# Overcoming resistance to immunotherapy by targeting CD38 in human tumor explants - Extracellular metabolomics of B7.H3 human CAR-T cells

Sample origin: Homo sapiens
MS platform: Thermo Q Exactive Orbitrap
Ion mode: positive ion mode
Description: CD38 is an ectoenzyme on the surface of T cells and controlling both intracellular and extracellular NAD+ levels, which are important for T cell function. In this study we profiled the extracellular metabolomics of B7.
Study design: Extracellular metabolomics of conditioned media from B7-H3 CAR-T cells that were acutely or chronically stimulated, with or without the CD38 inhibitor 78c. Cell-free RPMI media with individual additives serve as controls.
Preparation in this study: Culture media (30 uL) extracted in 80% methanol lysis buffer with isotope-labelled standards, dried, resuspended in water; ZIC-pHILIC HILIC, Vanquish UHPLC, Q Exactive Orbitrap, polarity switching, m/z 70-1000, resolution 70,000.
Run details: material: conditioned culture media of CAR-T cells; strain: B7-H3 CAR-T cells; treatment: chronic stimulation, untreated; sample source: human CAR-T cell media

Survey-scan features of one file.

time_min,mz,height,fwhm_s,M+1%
3.52,450.170,4.6e5,31,26
3.52,268.118,4.1e5,27,-
3.52,243.117,3.4e5,27,-
3.54,289.103,1.5e6,15,-
3.54,167.082,1.4e6,26,-
3.54,201.087,5.3e5,15,-
3.58,244.079,3.1e5,17,-
3.60,186.076,3.1e6,16,9
3.60,137.046,2.5e6,16,8
3.60,146.027,1.5e6,22,-
3.60,85.076,1.2e6,6,-
3.60,120.045,9.3e5,20,-
3.60,188.092,7.7e5,19,-
3.60,103.087,7.1e5,6,-
3.60,142.086,7.0e5,15,-
3.60,169.061,4.7e5,13,-
3.60,129.102,3.8e5,18,-
3.61,187.060,2.8e6,14,10
3.61,195.077,9.4e5,20,-
3.61,169.050,9.3e5,15,-
3.61,328.120,6.3e5,7,-
3.61,110.080,3.7e5,14,-
3.61,227.055,3.5e5,17,-
3.61,180.102,2.8e5,19,-
3.63,98.071,3.1e6,7,-
3.63,73.076,2.9e6,7,-
3.63,101.071,1.3e6,7,-
3.63,97.076,1.1e6,7,-
3.63,137.082,1.1e6,7,-
3.63,214.071,8.2e5,20,-
3.63,199.048,5.0e5,9,-
3.63,87.056,4.9e5,9,-
3.63,128.084,4.4e5,13,-
3.63,305.086,3.8e5,23,-
3.63,103.050,3.7e5,15,-
3.63,183.088,3.0e5,7,-
3.63,89.071,2.9e5,7,-
3.65,182.045,1.3e6,13,-
3.65,245.066,1.3e6,13,-
3.65,95.060,1.1e6,19,-
